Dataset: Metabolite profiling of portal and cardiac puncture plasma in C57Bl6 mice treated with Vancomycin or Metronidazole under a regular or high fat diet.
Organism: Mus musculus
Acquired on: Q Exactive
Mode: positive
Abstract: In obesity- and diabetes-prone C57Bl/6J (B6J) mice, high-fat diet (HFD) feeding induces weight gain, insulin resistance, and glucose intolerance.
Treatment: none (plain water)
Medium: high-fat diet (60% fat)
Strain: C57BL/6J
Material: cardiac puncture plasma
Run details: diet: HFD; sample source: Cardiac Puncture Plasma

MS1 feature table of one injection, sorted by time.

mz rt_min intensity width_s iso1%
448.250 1.82 2.3e5 4 -
258.132 1.82 2.1e5 2 -
422.236 1.82 2.2e6 5 28
135.080 1.82 2.1e6 2 13
245.173 1.82 1.6e6 3 -
278.194 1.82 1.5e6 3 -
225.147 1.82 9.8e5 7 -
267.157 1.82 9.7e5 8 -
295.115 1.82 5.7e5 4 -
453.164 1.82 4.6e5 3 -
438.194 1.82 4.3e5 3 -
254.210 1.82 2.4e5 3 -
240.122 1.82 2.3e5 3 -
111.080 1.82 2.2e5 6 -
640.235 1.82 2.1e5 3 -
214.151 1.83 7.5e5 5 -
425.250 1.83 4.1e5 3 -
302.194 1.83 3.8e5 3 -
173.132 1.83 3.2e5 2 -
73.544 1.83 3.1e5 2 -
273.132 1.83 2.8e5 4 -
160.058 1.83 2.6e5 13 -
244.189 1.83 2.9e6 3 14
460.266 1.83 1.8e6 4 -
285.092 1.83 1.1e6 3 21
208.168 1.83 8.4e5 2 -
209.152 1.83 7.2e5 4 -
193.121 1.83 6.5e5 9 -
282.140 1.83 5.4e5 3 -
391.193 1.83 3.6e5 3 -
191.142 1.83 3.2e5 2 -
209.176 1.83 2.8e5 3 -
246.132 1.83 2.5e5 3 -
370.293 1.83 2.4e5 2 -
233.130 1.83 2.3e5 3 -
461.271 1.83 2.9e6 3 25
387.189 1.83 1.4e6 3 27
286.163 1.83 1.3e6 4 -
339.343 1.83 9.0e5 3 -
265.142 1.83 4.7e5 6 -
83.085 1.83 2.9e5 3 -
211.168 1.83 2.8e5 2 -
378.282 1.84 2.7e6 4 20
144.981 1.84 1.5e6 1 -
408.220 1.84 1.3e6 3 18
445.240 1.84 4.6e5 2 -
251.126 1.84 4.4e5 8 -
529.334 1.84 3.5e5 2 -
246.176 1.84 3.4e5 3 -
413.175 1.84 3.2e5 3 -
665.239 1.84 2.5e5 3 -
313.199 1.84 1.7e6 6 -
295.149 1.84 1.5e6 3 20
373.183 1.84 1.3e6 3 -
198.184 1.84 1.0e6 6 -
331.209 1.84 9.0e5 3 -
248.184 1.84 7.7e5 4 -
270.168 1.84 6.3e5 7 -
78.802 1.84 6.3e5 3 -
480.277 1.84 4.9e5 3 -
371.180 1.84 3.9e5 3 -
133.100 1.84 3.3e5 2 -
219.136 1.84 2.4e5 3 -
308.168 1.84 2.4e5 2 -
277.141 1.84 2.3e5 5 -
273.147 1.84 2.2e5 4 -
163.111 1.84 2.1e5 4 -
231.158 1.85 2.3e6 3 14
211.132 1.85 1.2e6 6 -
143.069 1.85 4.5e5 2 -
151.111 1.85 4.4e5 3 -
411.234 1.85 3.5e5 2 -
299.137 1.85 3.3e5 3 -
237.183 1.85 3.2e5 3 -
243.058 1.85 2.7e5 2 -
399.160 1.85 2.7e5 2 -
193.158 1.85 2.4e5 3 -
285.121 1.85 2.3e5 2 -
323.181 1.85 2.3e5 4 -
300.178 1.85 2.0e5 6 -
188.127 1.85 1.1e6 3 -
359.167 1.85 8.6e5 3 -
361.219 1.85 7.4e5 3 -
243.141 1.85 2.8e5 4 -
285.108 1.85 1.8e5 2 -
261.147 1.86 4.9e5 3 -
314.202 1.86 3.6e5 4 -
447.292 1.86 2.7e5 3 -
392.371 1.86 2.5e5 1 -
286.984 1.86 2.4e5 2 -
361.329 1.86 1.8e5 2 -
197.116 1.86 1.5e6 4 13
209.116 1.86 1.5e6 7 13
478.194 1.86 1.1e6 3 33
394.204 1.86 7.9e5 3 30
291.197 1.86 6.0e5 6 -
240.085 1.86 3.9e5 2 -
429.282 1.86 3.2e5 3 -
536.340 1.86 3.0e5 1 -
272.220 1.86 2.3e5 5 -
